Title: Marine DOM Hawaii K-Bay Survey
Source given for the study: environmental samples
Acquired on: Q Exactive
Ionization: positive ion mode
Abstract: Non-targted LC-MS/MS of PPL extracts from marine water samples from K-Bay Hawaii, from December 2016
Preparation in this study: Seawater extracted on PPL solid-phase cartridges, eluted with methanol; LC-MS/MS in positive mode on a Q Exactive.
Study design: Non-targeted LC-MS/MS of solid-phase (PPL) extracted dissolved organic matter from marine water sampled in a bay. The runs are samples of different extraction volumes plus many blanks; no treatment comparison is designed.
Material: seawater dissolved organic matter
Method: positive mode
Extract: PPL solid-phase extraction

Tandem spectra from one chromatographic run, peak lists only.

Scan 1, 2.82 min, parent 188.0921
142.0864|999; 146.0812|505; 100.0394|248; 142.0501|236; 170.0813|205; 96.0445|153; 114.0550|113; 102.0915|108; 100.0758|106; 188.0919|101; 143.0899|94; 128.0706|81; 147.0855|34.

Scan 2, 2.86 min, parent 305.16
305.1562|999; 287.1384|18; 271.0812|14; 288.1604|14; 287.1008|13; 135.0803|12; 109.0646|10; 288.0868|7; 288.1268|7; 261.1244|7; 288.1956|7; 216.1022|6; 163.0752|6; 197.0802|6; 260.1299|6; 95.0490|6; 151.0755|6; 171.0811|6; 259.1027|6; 93.0700|6; 189.1037|5; 121.0650|5; 143.0855|5; 187.0760|5; 97.0648|5; 171.1170|5; 274.1457|5; 225.0771|5.

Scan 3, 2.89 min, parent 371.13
89.0599|999; 133.0860|892; 337.0910|854; 319.1177|752; 371.1248|738; 354.1187|672; 337.1280|611; 355.0995|594; 336.1108|540; 273.1116|517; 327.2010|512; 291.0856|511; 245.1166|483; 308.1148|469; 309.0973|465; 201.0910|455; 103.0389|431; 289.1073|424; 335.1133|401; 353.1280|391; 203.1063|385; 355.1396|372; 229.0863|369; 291.1228|366; 245.0804|359; 290.1045|353; 157.1013|344; 227.1066|333.

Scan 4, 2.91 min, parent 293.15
293.1497|999; 276.1233|368; 275.1387|209; 206.1181|158; 248.1271|105; 247.1437|100; 276.0875|87; 230.1178|86; 275.1006|83; 179.1067|82; 124.0760|72; 159.1173|70; 163.0756|62; 258.1130|62; 201.0912|62; 248.0928|61; 277.1194|60; 161.0959|56; 204.1011|53; 131.0852|36; 157.1019|36; 232.0977|36; 174.0920|35; 277.1559|34; 187.1111|33; 145.1012|32; 119.0856|32; 81.0701|32.

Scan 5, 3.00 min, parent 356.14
339.1068|999; 321.0982|994; 275.0920|769; 293.1010|727; 356.1365|674; 311.0038|636; 338.1243|629; 339.1506|598; 321.1342|597; 219.1010|520; 303.0850|517; 275.1276|509; 182.0819|505; 247.0961|493; 203.1054|487; 322.0941|449; 161.0963|447; 229.0863|421; 303.1220|418; 231.1014|410; 99.0442|410; 109.0649|404; 233.0815|392; 320.1158|364; 205.0863|362; 189.0910|346; 292.1195|337; 175.0760|330.

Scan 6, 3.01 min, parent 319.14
319.1359|999; 261.1309|165; 301.1160|29; 239.0918|27; 301.1532|25; 285.0963|23; 302.1033|23; 302.1426|21; 262.1353|19; 274.1101|19; 267.0859|17; 285.1298|16; 151.0755|11; 203.1068|11; 193.0865|11; 123.0806|11; 147.0806|9; 275.1399|9; 258.1479|9; 181.0862|9; 167.0708|9; 165.0910|8; 273.1157|8; 135.0808|8; 177.0906|8; 199.1118|8; 302.1763|8; 179.0707|8.

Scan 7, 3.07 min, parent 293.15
293.1495|999; 276.1233|391; 275.1378|238; 204.1017|112; 230.1186|107; 248.1272|97; 124.0763|96; 275.1011|92; 276.0874|82; 248.0930|80; 249.1236|69; 230.0813|60; 145.1011|60; 159.1174|60; 109.0648|59; 232.1332|58; 187.1122|55; 110.0600|53; 258.1136|52; 203.1060|50; 159.0804|34; 152.0709|34; 131.0854|34; 95.0494|34; 173.0967|33; 157.1016|32; 138.0916|31; 83.0495|31.

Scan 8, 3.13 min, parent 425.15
408.1245|999; 389.1264|971; 409.1606|913; 407.1393|910; 390.1230|873; 391.1039|870; 361.1315|807; 345.1343|797; 315.1232|795; 343.1180|783; 363.1462|776; 327.1230|721; 391.1411|721; 299.1281|646; 227.1074|624; 371.1136|621; 345.0970|599; 362.1270|560; 185.0962|555; 255.1019|555; 273.1126|544; 373.1297|531; 201.0911|516; 257.1172|516; 241.0856|509; 269.1186|505; 197.0955|493; 373.0909|476.

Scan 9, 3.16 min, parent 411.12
377.1235|999; 411.1259|872; 331.1183|766; 394.1152|751; 394.1593|710; 395.1357|639; 359.1127|607; 313.1065|578; 348.1096|569; 375.1079|554; 285.1118|526; 349.1299|511; 257.1177|494; 365.1262|483; 393.1184|477; 347.1145|468; 301.1072|468; 329.1019|436; 241.1226|435; 213.0911|425; 215.1070|425; 348.1492|417; 211.1117|396; 393.1599|396; 287.0910|389; 375.1499|389; 241.0862|387; 187.1118|371.

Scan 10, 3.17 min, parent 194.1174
194.1177|999; 135.0441|556; 136.0477|63; 138.0661|57; 107.0493|55; 176.0705|36; 148.0756|31; 149.0967|24; 135.0798|23; 136.0759|21; 177.0909|20; 107.0857|20; 177.1389|20; 149.0598|19; 150.0914|18; 178.0862|18.

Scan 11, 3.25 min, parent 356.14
303.1220|999; 321.0975|969; 275.0917|919; 293.1021|910; 339.1042|888; 338.1240|698; 321.1339|651; 275.1276|641; 339.1451|613; 201.0907|591; 231.1004|588; 247.0972|557; 203.1076|495; 173.0961|447; 219.1019|443; 189.0909|441; 303.0860|422; 229.1225|420; 229.0860|416; 177.0910|371; 205.0862|369; 161.0962|365; 257.1169|347; 265.1071|346; 293.1393|344; 109.0650|339; 215.1065|338; 233.0815|336.

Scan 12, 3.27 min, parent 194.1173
194.1177|999; 135.0441|549; 136.0475|69; 138.0662|54; 107.0493|43; 136.0757|37; 149.0599|32; 150.0913|31; 149.0966|30; 135.0799|25; 176.0700|24; 107.0855|23; 121.0647|21; 93.0700|18; 177.0909|17.

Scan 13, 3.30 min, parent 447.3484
395.1342|999; 377.1241|845; 95.0494|542; 349.1286|524; 447.3476|518; 159.0810|454; 395.0923|454; 87.0442|453; 430.1602|449; 367.1014|443; 349.0892|434; 185.0965|429; 111.0437|429; 151.0757|427; 231.1011|421; 245.1162|419; 413.1006|413; 331.1183|410; 203.1064|404; 321.0982|396; 219.1024|391; 89.0597|375; 109.0647|375; 394.1218|372; 376.1108|369; 125.0592|368; 429.1735|354; 205.0860|351.

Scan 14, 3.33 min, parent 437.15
419.1377|999; 420.1282|877; 402.1209|817; 420.1731|745; 391.1432|703; 374.1264|571; 375.1504|470; 403.0977|466; 403.1468|462; 285.1124|396; 167.0825|392; 239.1068|382; 227.1064|370; 125.0599|358; 355.1184|356; 163.0753|351; 111.0441|346; 385.1302|346; 327.1226|342; 421.1579|340; 109.0651|328; 373.1318|321; 173.0960|301; 96.0441|294; 255.1011|294; 313.1068|287; 309.1128|284; 376.1426|283.

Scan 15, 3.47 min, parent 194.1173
194.1175|999; 135.0440|559; 136.0476|56; 107.0493|35; 150.0911|33; 149.0964|30; 135.0797|26; 107.0852|25; 149.0602|24; 121.0646|20; 136.0756|20; 176.1072|18; 93.0699|17; 177.0909|17.

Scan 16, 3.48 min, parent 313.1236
313.1240|999; 296.1132|871; 278.1019|560; 208.0970|545; 277.1075|510; 268.1187|442; 231.1020|432; 250.1057|408; 295.1205|406; 161.0961|403; 203.1064|396; 89.0599|388; 261.1118|371; 297.1347|353; 189.0910|333; 251.0905|319; 279.1223|314; 175.0762|308; 103.0754|303; 177.0906|302; 133.1015|298; 296.1499|290; 163.0756|290; 205.1231|288; 233.0812|278; 135.0805|271; 249.1126|268; 159.0807|261.

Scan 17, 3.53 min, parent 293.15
293.1489|999; 276.1221|953; 275.1384|303; 248.1277|237; 230.1176|186; 124.0762|90; 247.1442|82; 258.1133|79; 173.0963|71; 187.1118|66; 262.1069|60; 161.0962|59; 276.0901|58; 234.1135|57; 247.0964|57; 249.1596|56; 97.0648|55; 204.1026|55; 119.0852|55; 202.1227|54; 136.0761|54; 109.0648|54; 257.1277|53; 107.0857|53; 234.9338|53; 145.1013|52; 159.1172|51; 93.0701|50.

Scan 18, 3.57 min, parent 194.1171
194.1175|999; 135.0440|550; 136.0474|55; 107.0492|49; 149.0961|34; 135.0800|29; 93.0697|26; 136.0759|25; 121.0646|23; 107.0855|20; 149.0593|20; 150.0913|19; 91.0543|18.

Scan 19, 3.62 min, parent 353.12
353.1214|999; 336.1084|570; 336.1455|507; 335.1150|483; 337.1267|298; 215.1067|276; 290.1036|271; 318.0970|269; 308.1133|267; 159.0807|260; 289.1071|257; 261.1110|254; 318.1356|248; 245.1172|236; 173.0957|235; 309.1390|228; 317.1042|228; 229.1223|224; 308.1502|219; 243.1019|218; 273.1124|217; 319.1180|215; 201.0906|214; 335.1540|205; 307.1192|204; 289.1432|199; 159.1174|193; 229.0863|191.

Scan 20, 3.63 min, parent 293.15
276.1222|999; 293.1480|395; 230.1176|199; 248.1281|174; 275.1382|125; 155.1062|71; 276.0899|60; 124.0757|57; 202.1215|53; 258.1122|49; 204.1388|49; 248.0926|47; 188.1073|42; 152.0707|42; 173.0961|41; 247.1423|39; 145.1011|37; 131.0856|37; 87.0441|37; 136.0759|37; 187.1116|36; 119.0856|35; 159.0810|35; 230.0815|34; 203.1070|34; 275.0966|34; 95.0492|33; 247.0966|33.

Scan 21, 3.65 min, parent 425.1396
391.1425|999; 373.1288|825; 407.1335|772; 409.1567|693; 327.1226|651; 389.1235|643; 345.1336|620; 343.1179|588; 363.1439|541; 299.1270|504; 361.1294|479; 257.1179|430; 391.1010|427; 281.1169|418; 315.1224|392; 229.0850|385; 390.1199|385; 408.1281|376; 271.1328|369; 189.0910|366; 199.1114|364; 227.1061|362; 317.1383|358; 211.1110|346; 347.1132|346; 301.1432|345; 213.0911|335; 119.0857|333.

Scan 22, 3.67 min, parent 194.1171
194.1175|999; 135.0440|512; 136.0474|63; 107.0490|42; 149.0961|38; 149.0596|27; 121.0648|26; 135.0803|25; 150.0910|24; 107.0855|21; 93.0699|20; 177.0907|20; 176.1070|19; 121.1012|18; 131.0855|18; 105.0697|16; 91.0542|16.

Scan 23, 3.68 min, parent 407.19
407.1877|999; 349.1834|252; 350.1871|69; 390.1620|54; 390.1130|41; 389.1269|35; 391.1429|30; 227.1069|24; 343.1192|23; 361.1309|22; 315.1234|22; 269.1173|22; 111.0439|21; 344.1518|21; 344.1145|14; 297.1126|13; 183.1166|13; 389.1690|13; 125.0596|13; 237.1286|13; 327.1225|13; 373.1320|12; 83.0492|12; 255.1384|12; 362.1658|12; 137.0961|12; 109.0647|12; 147.0805|12.

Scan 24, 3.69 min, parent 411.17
411.1644|999; 377.1233|976; 331.1173|550; 395.1297|524; 359.1122|453; 394.1540|437; 349.1289|435; 285.1120|388; 329.1017|384; 347.1115|381; 257.1175|380; 287.1277|357; 393.1129|340; 227.1066|335; 375.1450|334; 313.1062|328; 301.1064|317; 376.1438|310; 303.1222|296; 331.1547|287; 329.1390|281; 161.0960|278; 215.1072|277; 273.1123|275; 269.1155|274; 241.1216|269; 319.1197|255; 377.1616|252.

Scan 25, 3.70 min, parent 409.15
409.1483|999; 391.1431|454; 392.1312|399; 345.1363|313; 329.1393|274; 375.1465|244; 347.1118|237; 346.1306|228; 374.1263|224; 328.1213|218; 393.1588|205; 373.1321|196; 327.1230|181; 364.1416|179; 185.0962|173; 241.1224|172; 199.1115|172; 211.1114|171; 283.1326|168; 329.1012|163; 365.1701|159; 183.1171|154; 347.1514|151; 121.0650|151; 255.1384|147; 281.1172|147; 257.1173|146; 375.1066|146.

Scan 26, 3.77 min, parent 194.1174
194.1175|999; 135.0440|484; 136.0476|50; 149.0965|38; 107.0492|31; 176.1069|31; 107.0855|28; 149.0602|26; 121.0646|23; 93.0701|20; 121.1013|20; 91.0542|19; 177.0907|17; 135.0805|17; 150.0914|16.

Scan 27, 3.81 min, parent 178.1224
178.1226|999; 119.0492|356; 91.0542|115; 120.0523|40; 133.1011|22; 133.0648|20; 105.0700|19; 160.0754|17; 136.0754|17; 123.0678|14; 161.0960|13.

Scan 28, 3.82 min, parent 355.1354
355.1347|999; 321.1332|961; 338.1245|804; 320.1152|696; 319.1183|673; 339.1443|665; 337.1266|642; 291.1216|638; 275.1272|598; 231.1020|565; 273.1114|548; 292.1199|545; 321.0962|541; 203.1066|532; 201.0915|496; 303.1219|495; 173.0959|494; 159.0803|492; 293.1371|484; 187.1122|471; 245.1171|471; 339.1074|448; 229.1228|437; 310.1271|430; 213.0921|428; 301.1064|421; 189.0908|419; 217.0862|417.

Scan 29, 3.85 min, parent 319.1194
319.1184|999; 302.1022|169; 285.0965|155; 161.0962|149; 273.1140|146; 259.1424|146; 302.1757|144; 95.0490|133; 109.0649|133; 287.1386|124; 302.1414|121; 107.0854|119; 301.1469|119; 213.1265|118; 193.0845|110; 123.0805|77; 203.1071|77; 143.0857|76; 171.1169|74; 135.0801|74; 180.0650|72; 159.1171|72; 185.0966|72; 147.0807|71; 157.1012|71; 169.1013|70; 267.1218|70; 239.0910|69.

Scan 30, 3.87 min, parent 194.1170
194.1173|999; 135.0440|514; 136.0473|58; 107.0490|37; 149.0964|36; 176.1067|32; 177.0900|28; 107.0855|23; 135.0799|23; 93.0700|21; 121.0647|20; 121.1010|18; 110.0600|18; 150.0914|16; 95.0490|16; 105.0698|16; 91.0542|15.

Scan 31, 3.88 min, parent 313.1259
313.1219|999; 296.1137|678; 279.1225|551; 189.0908|478; 87.0442|455; 278.1028|447; 295.1153|444; 249.1116|439; 297.1331|409; 133.1010|393; 250.1090|391; 161.0961|383; 296.1493|376; 233.1171|373; 277.1065|367; 268.1188|366; 207.1015|366; 187.1118|362; 145.1010|360; 99.0440|360; 231.1019|334; 203.1063|302; 173.0958|286; 83.0493|281; 135.0798|273; 151.0752|268; 279.0865|266; 107.0856|264.

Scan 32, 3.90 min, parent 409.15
409.1456|999; 392.1327|400; 391.1390|382; 345.1342|319; 329.1398|283; 375.1475|272; 299.1268|269; 327.1222|250; 373.1271|249; 374.1280|212; 227.1070|211; 285.1118|204; 257.1165|188; 375.1063|187; 199.1118|184; 393.1180|183; 345.0964|179; 346.1330|176; 393.1555|169; 357.1337|165; 283.1322|163; 253.1221|163; 287.1274|162; 229.1225|162; 225.1275|161; 271.1326|161; 301.1436|160; 311.1266|157.

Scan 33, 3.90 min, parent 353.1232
353.1220|999; 336.1083|737; 336.1463|538; 319.1183|493; 337.1273|447; 318.1353|432; 335.1101|423; 289.1099|409; 289.1436|368; 157.1013|348; 317.1372|348; 215.1069|334; 173.0961|327; 335.1529|326; 201.0912|320; 203.1063|303; 247.0950|302; 145.1007|298; 307.1185|297; 317.1059|294; 308.1136|294; 217.1231|292; 245.1168|287; 291.1246|287; 261.1125|285; 273.1122|279; 318.0984|273; 271.1331|269.

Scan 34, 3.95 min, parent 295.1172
295.1158|999; 278.1389|430; 278.1032|403; 124.0759|294; 250.1074|280; 189.0910|273; 203.1061|270; 231.1013|268; 119.0857|218; 145.1011|217; 161.0961|217; 187.1116|205; 277.1465|196; 232.0969|195; 133.1013|183; 109.0648|177; 277.1115|176; 157.1014|173; 279.1257|172; 147.0809|170; 250.1434|167; 204.1019|162; 231.1378|161; 107.0854|156; 138.0917|153; 159.1169|151; 93.0698|147; 259.1340|147.

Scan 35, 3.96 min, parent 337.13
337.1277|999; 319.1211|295; 320.1140|284; 293.1494|243; 320.1511|236; 292.1186|235; 273.1126|223; 291.1259|171; 319.1602|170; 245.1172|164; 157.1014|159; 301.1081|142; 173.0962|135; 147.0803|128; 321.1373|128; 273.1488|127; 187.1122|125; 133.1011|123; 185.0961|121; 199.1120|119; 203.1065|119; 229.1222|118; 217.1230|116; 275.1314|112; 119.0856|110; 213.0909|109; 274.1088|109; 105.0700|108.

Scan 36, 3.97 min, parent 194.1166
194.1173|999; 135.0440|461; 149.0963|41; 107.0491|41; 136.0474|41; 150.0914|38; 135.0802|29; 107.0856|27; 121.0648|23; 177.0895|22; 110.0598|21; 93.0700|19; 149.0597|18; 131.0856|17; 153.0912|16; 121.1011|16; 79.0545|14.

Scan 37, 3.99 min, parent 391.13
149.0234|999; 391.1348|420; 167.0338|107; 150.0269|95; 373.1251|65; 339.1063|52; 374.1270|45; 311.1126|43; 374.1644|40; 373.1686|39; 347.1568|38; 345.1351|37; 109.0649|32; 163.0748|32; 187.1111|32; 83.0493|31.

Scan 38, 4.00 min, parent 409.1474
409.1459|999; 391.1395|341; 392.1293|328; 375.1467|324; 373.1262|281; 329.1393|259; 345.1347|254; 283.1321|223; 239.1069|209; 327.1220|209; 363.1465|202; 173.0961|192; 109.0650|192; 227.1067|190; 347.1479|189; 229.1225|189; 374.1275|185; 392.1753|180; 185.0967|179; 393.1582|177; 328.1223|176; 199.1121|172; 299.1278|169; 257.1172|167; 157.1013|162; 301.1427|160; 243.1015|157; 285.1117|156.

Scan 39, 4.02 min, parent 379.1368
379.1379|999; 361.1266|258; 362.1222|233; 362.1627|223; 315.1220|221; 333.1351|192; 343.1180|169; 363.1490|167; 317.1393|165; 287.1259|162; 269.1170|150; 227.1075|150; 255.1013|138; 299.1272|129; 361.1681|124; 344.1163|121; 334.1305|117; 241.1226|117; 271.1328|114; 213.0907|112; 145.1012|110; 297.1116|110; 109.0648|108; 255.1377|107; 203.1067|105; 343.1566|105; 171.1168|102; 229.1227|100.

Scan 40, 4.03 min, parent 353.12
353.1209|999; 336.1441|502; 335.1109|385; 336.1107|334; 319.1176|327; 173.0961|292; 245.1165|291; 289.1073|285; 335.1528|283; 337.1270|283; 273.1121|282; 318.1358|270; 290.1408|270; 271.1319|248; 243.1014|244; 308.1510|244; 291.1244|243; 290.1057|241; 229.1209|239; 319.1542|236; 289.1437|234; 215.1067|230; 189.0910|228; 119.0858|226; 187.1117|225; 203.1065|223; 261.1114|220; 231.1020|219.

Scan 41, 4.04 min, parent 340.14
323.1125|999; 277.1069|858; 305.1387|723; 305.1015|693; 322.1299|686; 231.1011|660; 323.1506|650; 259.1322|618; 340.1396|568; 259.0952|558; 187.1122|521; 217.0866|437; 119.0851|430; 203.1061|425; 191.1061|393; 277.1423|391; 189.0910|385; 287.1276|379; 161.0960|370; 249.1123|361; 245.1176|350; 241.1225|350; 295.1209|344; 215.1070|343; 109.0648|339; 189.1274|338; 175.0754|320; 324.1461|320.

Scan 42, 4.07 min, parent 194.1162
194.1172|999; 135.0440|472; 136.0475|52; 149.0962|38; 135.0799|34; 107.0492|32; 110.0600|27; 107.0856|26; 121.0648|23; 149.0602|21; 93.0699|19; 177.0910|17; 121.1012|17; 150.0915|15.

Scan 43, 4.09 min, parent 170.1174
97.1012|999; 125.0961|969; 107.0856|940; 170.1176|659; 83.0857|634; 124.1121|485; 79.0544|405; 135.0804|383; 142.1226|300; 100.1121|293; 89.0710|190; 93.0699|184; 153.0910|181; 142.1463|170; 81.0701|139; 86.0601|120; 126.0994|101; 98.1045|100; 108.0888|99; 109.1012|99; 152.1069|97; 88.9527|73; 100.0757|62; 111.0804|62; 84.0890|54; 136.0837|50; 117.0698|46; 80.0577|44.

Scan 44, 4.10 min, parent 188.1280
170.1176|999; 125.0961|392; 107.0855|325; 97.1012|291; 135.0804|257; 142.1227|204; 153.0911|194; 124.1121|159; 171.1209|142; 83.0857|140; 152.1070|98; 79.0545|87; 93.0700|51; 126.0994|49; 108.0888|42; 154.0943|34; 81.0700|32; 109.1013|31; 136.0837|31.

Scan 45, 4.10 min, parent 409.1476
409.1461|999; 391.1395|462; 375.1449|459; 392.1291|364; 345.1344|353; 393.1574|351; 373.1275|313; 329.1384|308; 392.1830|306; 299.1280|258; 215.1072|257; 363.1464|255; 283.1328|252; 347.1483|252; 357.1339|251; 374.1271|225; 285.1127|219; 364.1411|205; 346.1321|201; 211.1124|197; 271.1334|193; 243.1375|190; 197.0958|188; 95.0492|186; 241.1226|186; 229.1229|184; 329.1014|181; 197.1330|178.

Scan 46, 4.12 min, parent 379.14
379.1375|999; 361.1273|378; 362.1216|266; 362.1671|231; 315.1219|197; 333.1329|194; 227.1073|190; 287.1281|168; 317.1389|166; 241.1221|148; 297.1119|148; 334.1305|145; 343.1551|138; 363.1471|137; 361.1698|137; 316.1208|133; 269.1168|131; 316.1571|131; 255.1012|130; 345.1354|128; 135.0804|125; 315.1595|123; 185.0960|122; 299.1277|120; 271.1320|120; 189.0910|117; 143.0854|117; 109.0648|116.

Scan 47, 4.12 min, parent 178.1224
178.1226|999; 119.0492|470; 91.0543|149; 120.0526|43; 133.1013|35; 133.0647|23; 161.0598|23; 105.0702|21; 161.0964|21; 160.0757|21; 119.0856|17; 88.0215|16.

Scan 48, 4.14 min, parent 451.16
451.1566|999; 433.1483|306; 417.1540|304; 389.1606|277; 447.3454|275; 434.1823|262; 434.1463|250; 435.1700|231; 281.1167|218; 283.1321|217; 227.1066|209; 399.1460|151; 109.0647|122; 325.1422|119; 416.1365|118; 105.0699|116; 157.1015|116; 341.1393|109; 353.1385|108; 388.1436|108; 255.1016|108; 153.0549|107; 271.1320|105; 173.0967|103; 285.1119|103; 389.1185|101; 267.1010|99; 343.1176|99.

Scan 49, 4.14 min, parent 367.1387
367.1368|999; 351.1449|455; 349.1292|448; 350.1251|339; 333.1336|338; 215.1067|314; 321.1347|304; 303.1223|296; 305.1386|280; 287.1278|279; 243.1012|277; 331.1171|257; 259.1324|241; 229.1223|238; 350.1612|223; 199.1116|217; 257.1184|215; 241.1218|209; 304.1212|205; 189.0901|199; 157.1010|198; 171.1178|198; 275.1273|189; 173.0961|188; 201.0907|177; 227.1067|177; 285.1103|176; 177.0910|173.

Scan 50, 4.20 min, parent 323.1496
323.1492|999; 306.1350|411; 305.1425|279; 306.0974|257; 217.1216|254; 305.1031|233; 145.1013|229; 260.1302|212; 259.1320|211; 203.1067|209; 259.0943|209; 159.0805|188; 277.1089|182; 119.0855|172; 173.0962|171; 105.0700|163; 231.1019|162; 109.0649|160; 245.1186|160; 213.0908|159; 171.1166|156; 241.1226|153; 191.1063|149; 261.1122|149; 278.1385|147; 147.0806|146; 175.0753|145; 278.1026|144.

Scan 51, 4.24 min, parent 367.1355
367.1368|999; 303.1221|475; 333.1335|461; 349.1303|447; 350.1246|428; 351.1447|400; 287.1274|308; 350.1584|281; 257.1165|276; 305.1379|274; 285.1113|265; 321.1339|255; 215.1062|251; 331.1177|250; 243.1023|248; 259.1324|244; 157.1013|243; 275.1271|237; 332.1541|230; 229.1219|223; 304.1201|218; 187.1114|209; 189.0910|207; 233.1174|197; 315.1217|193; 171.1168|193; 213.1273|190; 261.1115|188.
